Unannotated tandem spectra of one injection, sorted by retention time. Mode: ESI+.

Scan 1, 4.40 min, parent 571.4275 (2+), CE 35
<peaks>
117.090=157
125.190=129
127.210=129
127.842=137
129.404=124
131.953=136
133.085=999
173.460=930
177.111=512
185.945=153
193.834=178
204.228=175
221.137=333
336.285=166
378.411=194
469.938=201
687.881=197
800.154=209
</peaks>

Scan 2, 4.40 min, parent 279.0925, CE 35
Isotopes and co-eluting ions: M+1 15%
<peaks>
56.068=401
56.936=402
70.065=999
84.044=868
106.038=432
125.070=804
129.065=697
137.045=737
139.050=441
164.007=459
208.108=535
236.103=936
</peaks>

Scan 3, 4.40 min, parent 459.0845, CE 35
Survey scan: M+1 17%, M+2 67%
<peaks>
100.086=999
102.981=65
105.063=48
162.008=562
162.992=100
164.147=49
198.000=51
203.034=86
203.107=58
213.932=53
232.123=56
278.062=75
279.069=286
453.411=63
</peaks>

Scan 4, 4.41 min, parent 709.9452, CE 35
<peaks>
86.891=170
87.041=163
87.044=365
89.060=930
100.087=263
133.086=999
177.112=343
212.959=160
243.080=152
352.125=148
402.276=173
508.427=173
537.649=153
567.000=191
</peaks>

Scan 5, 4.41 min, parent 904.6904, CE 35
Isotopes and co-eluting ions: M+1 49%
<peaks>
125.997=454
133.085=999
135.861=400
177.111=584
192.815=512
246.724=478
276.041=514
276.940=550
298.086=528
325.687=560
335.771=599
366.418=631
505.790=557
662.411=724
888.670=844
</peaks>

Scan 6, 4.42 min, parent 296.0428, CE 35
<peaks>
57.982=51
87.044=52
124.163=44
140.151=41
198.000=999
221.016=93
226.943=42
267.003=162
271.831=46
</peaks>

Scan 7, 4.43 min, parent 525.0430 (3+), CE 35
<peaks>
133.085=128
162.008=103
164.006=313
173.462=999
278.060=77
279.069=133
280.059=122
281.067=424
322.993=82
345.029=238
356.765=85
502.706=87
507.425=159
508.428=102
517.166=81
724.127=87
1244.327=96
1380.163=101
</peaks>

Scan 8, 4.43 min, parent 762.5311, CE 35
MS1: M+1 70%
<peaks>
91.925=33
93.974=35
100.086=999
106.875=37
298.188=59
384.021=66
422.117=66
595.731=65
</peaks>

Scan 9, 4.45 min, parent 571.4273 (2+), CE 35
<peaks>
133.085=999
173.458=636
177.111=435
214.370=155
221.137=245
249.144=140
249.345=147
249.761=152
288.201=140
341.341=168
366.818=173
385.370=147
467.093=155
527.885=171
649.608=167
653.415=209
787.471=163
1071.402=166
</peaks>

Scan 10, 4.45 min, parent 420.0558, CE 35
<peaks>
70.097=276
138.992=417
140.990=815
149.023=506
177.050=304
199.998=598
209.994=999
239.033=428
240.040=620
</peaks>

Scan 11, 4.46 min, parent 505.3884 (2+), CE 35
<peaks>
124.080=100
133.085=743
173.461=999
177.111=390
199.124=127
221.137=175
309.529=99
315.974=105
325.760=107
326.591=98
362.222=278
420.221=111
459.278=131
523.976=114
547.332=140
564.356=135
591.358=115
771.771=107
</peaks>

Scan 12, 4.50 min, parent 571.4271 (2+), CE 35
<peaks>
133.085=999
134.088=254
142.436=194
155.098=231
165.014=199
167.020=211
173.457=506
177.111=481
178.115=215
200.261=228
208.478=182
212.867=221
269.674=213
287.853=227
349.416=200
361.270=234
464.293=213
677.832=244
</peaks>

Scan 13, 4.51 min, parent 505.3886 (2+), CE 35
<peaks>
117.091=158
128.326=161
133.085=999
173.456=583
173.465=593
177.112=665
196.379=157
205.224=172
221.138=253
223.235=174
227.213=163
227.844=203
346.293=258
358.000=205
495.358=216
591.353=235
654.515=197
899.898=230
</peaks>

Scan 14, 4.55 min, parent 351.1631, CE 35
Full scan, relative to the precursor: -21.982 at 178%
<peaks>
71.744=54
75.799=51
78.414=53
83.664=60
125.457=60
129.187=70
138.207=61
150.930=56
173.462=129
351.163=999
</peaks>

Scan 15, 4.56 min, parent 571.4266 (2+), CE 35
<peaks>
133.085=999
133.660=196
147.344=195
147.354=281
147.365=363
147.385=280
173.461=515
177.111=559
180.629=220
181.300=182
183.820=182
199.125=183
221.137=263
231.262=237
445.017=197
513.618=199
527.426=261
1082.286=237
</peaks>

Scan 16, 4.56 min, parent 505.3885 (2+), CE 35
<peaks>
133.085=999
160.764=170
173.457=849
177.111=652
189.201=170
199.124=351
199.275=200
221.137=579
243.804=197
265.163=240
323.096=237
344.072=247
362.221=647
418.137=224
546.366=222
591.352=254
727.952=221
881.356=221
</peaks>

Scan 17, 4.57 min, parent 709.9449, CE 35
<peaks>
87.044=220
89.060=999
133.086=645
177.112=350
328.711=149
364.865=145
496.271=227
601.223=162
664.456=264
</peaks>

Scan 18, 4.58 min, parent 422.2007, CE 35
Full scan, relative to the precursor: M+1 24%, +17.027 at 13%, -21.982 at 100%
<peaks>
71.085=55
235.857=54
241.189=55
249.796=60
254.801=51
378.176=100
422.200=999
</peaks>

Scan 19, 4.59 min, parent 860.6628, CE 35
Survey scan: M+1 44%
<peaks>
94.115=397
95.098=381
133.085=999
329.255=815
335.142=722
522.128=818
530.759=852
761.753=774
</peaks>

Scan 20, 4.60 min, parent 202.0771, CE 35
<peaks>
58.060=28
72.904=25
102.091=38
202.077=999
</peaks>

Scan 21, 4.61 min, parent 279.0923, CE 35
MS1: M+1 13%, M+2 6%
<peaks>
85.075=621
110.146=672
110.876=704
126.930=738
161.992=707
187.990=872
236.101=999
248.249=752
</peaks>

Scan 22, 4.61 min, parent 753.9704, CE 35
<peaks>
87.044=314
89.059=999
133.085=953
141.023=302
158.826=367
167.087=381
174.207=319
177.111=619
274.076=450
309.192=433
414.794=432
604.482=523
</peaks>

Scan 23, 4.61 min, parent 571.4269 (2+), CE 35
<peaks>
112.440=182
112.587=181
133.085=999
136.949=184
138.943=177
147.815=197
173.456=505
173.465=562
177.111=812
177.201=217
207.293=243
221.137=444
365.685=238
512.508=245
518.402=248
768.465=286
887.201=258
1027.610=250
</peaks>

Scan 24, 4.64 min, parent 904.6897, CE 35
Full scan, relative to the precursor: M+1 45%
<peaks>
133.085=337
147.930=378
177.111=476
195.949=325
199.115=370
323.392=448
364.731=484
398.058=423
567.322=442
888.661=999
</peaks>

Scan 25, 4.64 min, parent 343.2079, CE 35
<peaks>
66.233=330
69.641=316
74.850=300
75.611=305
104.309=400
128.070=814
157.670=382
173.465=748
213.678=411
240.232=999
</peaks>

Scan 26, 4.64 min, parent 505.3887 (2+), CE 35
<peaks>
133.085=999
173.462=815
177.112=259
221.137=204
259.426=110
264.464=127
284.630=101
324.035=108
338.150=117
362.221=151
374.253=107
383.748=113
389.392=112
403.001=115
500.727=112
547.330=139
652.410=150
720.630=107
</peaks>

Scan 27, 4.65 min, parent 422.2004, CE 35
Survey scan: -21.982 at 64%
<peaks>
80.091=28
106.142=32
220.082=26
249.233=29
265.037=30
336.922=29
377.178=31
378.173=49
404.189=42
422.200=999
</peaks>

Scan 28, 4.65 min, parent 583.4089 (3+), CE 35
<peaks>
147.345=569
147.354=999
147.363=979
147.372=640
173.457=729
173.464=535
282.911=455
297.206=460
307.888=478
381.885=458
383.755=512
414.294=555
507.774=528
538.538=769
574.901=530
586.259=504
654.902=523
1651.642=548
</peaks>

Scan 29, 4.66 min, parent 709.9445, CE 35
<peaks>
87.044=168
87.076=120
89.060=999
133.086=681
156.065=130
177.112=330
206.019=126
235.219=134
278.174=147
378.735=119
401.424=135
645.126=146
</peaks>

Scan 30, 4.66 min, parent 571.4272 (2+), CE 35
<peaks>
133.085=999
134.089=157
173.461=595
177.111=402
178.114=151
188.032=129
221.137=295
245.553=155
247.493=129
257.814=134
283.175=157
293.457=141
467.397=133
557.348=165
563.414=196
563.861=133
632.001=134
1039.591=137
</peaks>

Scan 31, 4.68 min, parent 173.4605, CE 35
<peaks>
59.393=256
70.065=230
73.752=220
101.930=256
126.190=291
167.748=249
173.464=999
</peaks>

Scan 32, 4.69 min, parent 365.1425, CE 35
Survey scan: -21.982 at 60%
<peaks>
62.968=26
70.065=54
98.059=92
126.054=57
239.102=96
239.182=32
269.265=33
312.880=38
325.042=31
365.142=999
</peaks>

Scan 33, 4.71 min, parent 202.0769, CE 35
<peaks>
54.642=27
56.721=38
60.847=29
61.242=37
65.431=28
69.565=28
70.704=28
75.086=26
80.430=31
92.179=32
96.200=31
117.706=30
120.280=30
120.490=27
151.655=30
173.461=114
197.759=28
202.077=999
</peaks>

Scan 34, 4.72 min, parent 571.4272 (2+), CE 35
<peaks>
133.085=999
149.222=126
149.457=118
164.880=131
172.121=128
173.461=842
177.111=350
181.958=118
192.816=118
218.118=157
221.136=193
256.088=130
294.866=145
428.763=183
639.011=138
862.599=160
883.889=145
909.836=145
</peaks>

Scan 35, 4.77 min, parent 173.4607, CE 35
<peaks>
58.032=893
62.950=893
68.953=925
88.041=999
105.976=987
133.146=952
160.016=955
168.866=924
</peaks>

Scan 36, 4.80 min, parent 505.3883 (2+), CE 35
<peaks>
133.085=604
173.459=999
177.111=390
221.137=227
313.254=105
341.144=172
357.478=111
362.221=336
362.722=222
490.467=108
496.875=131
566.649=121
566.801=117
591.357=166
635.381=144
652.404=129
689.038=112
977.509=131
</peaks>

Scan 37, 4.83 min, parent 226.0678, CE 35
<peaks>
70.065=999
136.992=114
173.008=92
182.005=88
226.068=459
</peaks>

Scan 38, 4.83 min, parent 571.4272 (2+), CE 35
<peaks>
133.085=999
141.788=122
142.076=118
146.716=116
171.109=147
173.458=774
173.467=313
177.111=553
199.124=282
221.137=264
289.570=144
292.241=137
496.250=182
517.580=199
653.412=188
654.611=173
</peaks>

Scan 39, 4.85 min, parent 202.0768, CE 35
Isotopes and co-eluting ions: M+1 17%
<peaks>
54.627=31
84.797=33
88.819=33
114.895=29
147.330=31
147.341=43
147.350=53
147.359=57
147.369=29
173.461=89
202.077=999
</peaks>

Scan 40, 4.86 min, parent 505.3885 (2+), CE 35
<peaks>
107.746=59
133.085=541
144.087=57
165.112=69
173.462=999
175.922=79
177.111=318
199.125=94
221.137=163
225.916=104
362.221=136
382.532=107
392.368=95
547.330=134
844.284=109
</peaks>

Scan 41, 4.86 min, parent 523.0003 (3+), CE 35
<peaks>
133.085=999
147.304=181
147.338=216
147.357=409
147.367=382
173.459=396
177.111=528
221.138=411
228.589=193
244.610=212
247.213=214
319.216=202
481.541=202
534.620=225
573.743=199
828.823=208
993.943=226
1003.736=210
</peaks>

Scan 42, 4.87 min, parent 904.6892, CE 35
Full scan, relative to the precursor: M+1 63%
<peaks>
101.098=591
104.129=519
133.085=989
211.255=821
221.138=897
248.119=878
359.155=899
487.149=999
700.428=965
</peaks>

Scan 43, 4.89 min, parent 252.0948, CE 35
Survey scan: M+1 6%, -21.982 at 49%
<peaks>
88.111=50
98.999=42
150.116=45
184.013=44
212.133=44
252.095=999
</peaks>

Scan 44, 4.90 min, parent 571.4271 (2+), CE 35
<peaks>
133.085=391
147.349=92
147.358=94
147.369=85
147.378=87
147.387=62
173.458=121
177.111=209
206.045=999
221.137=148
347.704=66
389.102=776
428.960=59
478.999=74
480.041=63
484.133=62
949.719=70
980.784=84
</peaks>

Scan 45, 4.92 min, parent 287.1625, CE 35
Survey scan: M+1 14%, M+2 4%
<peaks>
104.106=999
</peaks>

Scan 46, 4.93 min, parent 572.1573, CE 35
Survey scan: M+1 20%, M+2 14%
<peaks>
89.059=91
133.085=50
146.971=62
206.045=999
389.101=615
572.157=44
</peaks>

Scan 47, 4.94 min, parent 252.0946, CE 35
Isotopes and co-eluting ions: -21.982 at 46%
<peaks>
82.020=64
182.154=58
214.756=56
234.084=75
252.094=999
</peaks>

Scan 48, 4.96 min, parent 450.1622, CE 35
<peaks>
86.096=35
89.059=31
103.127=34
146.971=79
206.045=999
267.106=79
</peaks>

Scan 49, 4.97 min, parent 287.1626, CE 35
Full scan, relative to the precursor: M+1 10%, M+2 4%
<peaks>
104.106=999
</peaks>

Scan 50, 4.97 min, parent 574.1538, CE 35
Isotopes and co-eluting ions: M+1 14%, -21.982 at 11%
<peaks>
105.069=42
146.971=78
206.045=999
207.048=55
208.041=317
208.048=44
227.139=39
356.727=42
389.102=259
390.104=43
391.099=493
568.148=41
574.155=89
</peaks>

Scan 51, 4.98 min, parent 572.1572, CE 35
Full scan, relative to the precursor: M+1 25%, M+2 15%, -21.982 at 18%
<peaks>
89.059=55
133.085=45
146.971=73
206.045=999
389.102=595
572.156=39
</peaks>

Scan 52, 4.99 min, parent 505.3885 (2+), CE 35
<peaks>
102.067=151
118.181=153
120.492=161
127.112=155
133.085=999
177.111=563
179.244=159
206.045=197
221.137=355
244.507=214
245.645=210
314.344=213
318.562=197
358.612=222
362.221=275
362.725=230
591.358=340
943.397=221
</peaks>

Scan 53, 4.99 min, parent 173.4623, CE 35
<peaks>
52.247=311
53.001=315
53.088=306
70.065=420
82.202=321
90.988=338
133.229=332
147.338=442
147.347=662
147.357=999
147.367=410
147.376=375
173.462=860
</peaks>

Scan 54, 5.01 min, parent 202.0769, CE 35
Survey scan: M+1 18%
<peaks>
59.017=32
69.061=30
74.004=26
92.056=28
202.077=999
</peaks>

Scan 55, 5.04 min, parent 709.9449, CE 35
<peaks>
87.044=338
89.060=999
107.083=150
113.008=140
122.035=181
133.086=885
149.960=139
177.113=460
201.185=143
221.139=231
241.275=139
340.190=174
496.270=186
664.457=256
</peaks>

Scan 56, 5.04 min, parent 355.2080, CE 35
<peaks>
91.980=876
100.075=999
105.082=928
108.101=990
120.069=889
137.929=901
141.881=999
</peaks>

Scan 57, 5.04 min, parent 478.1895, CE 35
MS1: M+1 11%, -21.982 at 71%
<peaks>
89.059=27
184.778=15
216.763=14
280.125=75
309.233=15
311.680=14
337.147=33
355.898=16
361.147=67
460.173=24
478.189=999
</peaks>

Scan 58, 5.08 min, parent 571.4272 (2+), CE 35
<peaks>
133.085=623
136.811=73
147.896=90
157.186=92
173.461=999
177.111=328
180.813=74
194.410=96
221.137=183
242.706=89
283.842=90
453.626=104
456.864=105
514.226=817
563.411=116
629.018=95
647.295=103
768.466=146
</peaks>

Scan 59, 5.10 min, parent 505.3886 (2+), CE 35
<peaks>
102.067=97
133.085=526
173.462=999
177.111=216
199.125=101
221.137=156
284.607=76
306.681=87
343.850=96
355.046=99
362.221=230
362.723=130
488.763=95
561.258=102
576.685=92
635.384=119
697.186=83
926.294=94
</peaks>

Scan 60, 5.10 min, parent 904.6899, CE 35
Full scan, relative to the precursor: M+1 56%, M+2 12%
<peaks>
96.067=455
132.868=621
133.085=999
141.964=776
143.015=629
168.037=618
169.903=594
176.942=655
286.763=673
310.780=686
357.666=732
458.220=750
631.684=883
878.124=892
888.665=925
</peaks>

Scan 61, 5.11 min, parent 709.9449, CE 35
<peaks>
86.904=87
87.044=223
87.076=102
89.060=999
106.125=109
133.086=637
177.112=208
221.139=154
489.297=105
496.268=190
514.226=116
552.334=115
608.399=103
645.371=105
664.458=170
665.039=100
665.456=106
</peaks>

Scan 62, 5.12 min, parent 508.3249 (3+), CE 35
<peaks>
133.085=493
173.459=999
177.111=154
199.124=124
221.137=137
232.242=118
338.483=109
357.676=122
430.713=141
491.430=533
667.641=134
709.074=125
911.565=111
928.369=120
1269.091=124
1298.900=128
1336.843=122
1434.670=139
</peaks>

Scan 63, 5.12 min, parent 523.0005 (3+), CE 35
<peaks>
133.085=999
147.348=291
147.357=370
147.366=249
147.375=229
173.456=342
173.464=303
177.111=606
221.137=512
238.378=215
264.501=224
299.740=213
309.191=231
358.675=215
637.579=216
1165.662=238
1210.164=226
1517.433=245
</peaks>

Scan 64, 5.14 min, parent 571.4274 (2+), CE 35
<peaks>
117.090=93
133.085=699
173.463=999
177.111=306
184.203=86
221.137=97
221.715=86
242.401=91
263.258=88
311.714=83
411.875=92
428.765=126
441.835=85
441.871=97
449.166=85
514.226=384
592.352=106
889.701=87
</peaks>

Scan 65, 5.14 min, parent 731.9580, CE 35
<peaks>
87.044=167
89.060=999
133.086=588
140.023=147
152.195=131
195.015=139
218.915=127
337.846=173
504.724=138
614.851=147
702.533=131
</peaks>

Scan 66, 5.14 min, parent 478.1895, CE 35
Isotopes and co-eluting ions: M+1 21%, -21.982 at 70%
<peaks>
72.080=22
161.962=24
173.974=19
252.079=21
280.125=61
361.148=37
474.259=23
478.189=999
</peaks>

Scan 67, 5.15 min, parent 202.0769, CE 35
<peaks>
53.955=32
54.063=27
84.007=33
192.877=31
202.077=999
</peaks>

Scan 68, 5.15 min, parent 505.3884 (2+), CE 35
<peaks>
133.085=971
173.454=205
173.463=999
177.111=386
199.125=337
221.136=260
243.151=133
267.259=144
287.944=143
303.910=144
316.260=139
339.170=137
362.221=624
444.674=138
496.875=157
503.305=193
547.331=318
591.358=212
</peaks>

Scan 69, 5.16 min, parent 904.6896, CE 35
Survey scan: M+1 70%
<peaks>
100.862=350
112.013=486
133.085=999
133.970=424
172.039=513
174.896=543
177.110=552
184.782=550
289.853=636
363.072=748
456.136=670
512.102=794
568.673=629
888.666=960
</peaks>

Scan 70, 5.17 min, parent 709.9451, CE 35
<peaks>
87.044=380
89.060=999
133.086=809
177.112=286
189.889=148
221.139=165
279.051=148
372.940=150
390.050=148
400.684=150
548.580=146
664.457=203
</peaks>

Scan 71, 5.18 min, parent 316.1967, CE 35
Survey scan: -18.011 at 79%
<peaks>
70.065=999
115.086=544
143.817=384
230.880=382
253.129=490
269.107=384
</peaks>

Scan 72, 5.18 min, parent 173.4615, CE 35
<peaks>
58.378=191
59.643=202
64.067=212
66.220=257
66.234=227
67.457=212
77.363=200
82.882=274
90.378=221
95.522=240
116.830=215
125.745=236
127.794=238
173.465=999
</peaks>

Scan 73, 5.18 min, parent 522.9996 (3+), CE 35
<peaks>
133.085=999
147.341=274
147.350=271
147.359=406
147.368=343
147.376=241
149.830=210
155.047=206
173.459=448
177.111=408
221.137=402
255.807=200
256.897=217
347.152=250
426.946=260
575.083=230
588.344=222
868.049=311
</peaks>

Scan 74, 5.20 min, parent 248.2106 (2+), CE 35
<peaks>
69.375=94
72.080=777
81.069=214
82.040=98
82.558=101
91.947=110
106.106=95
116.032=102
123.116=283
173.453=199
173.462=999
248.210=160
327.031=96
328.041=103
342.263=388
356.279=330
374.642=95
429.012=99
</peaks>

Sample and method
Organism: Homo sapiens
Mass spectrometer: Obitrap ID-X Tribrid
Sample: clinical group: deceased body donor; decomposition stage: Skeletonised; material: tibial bone; time: 790 days post-mortem; method: HILIC, positive ESI, metabolomics
Dataset: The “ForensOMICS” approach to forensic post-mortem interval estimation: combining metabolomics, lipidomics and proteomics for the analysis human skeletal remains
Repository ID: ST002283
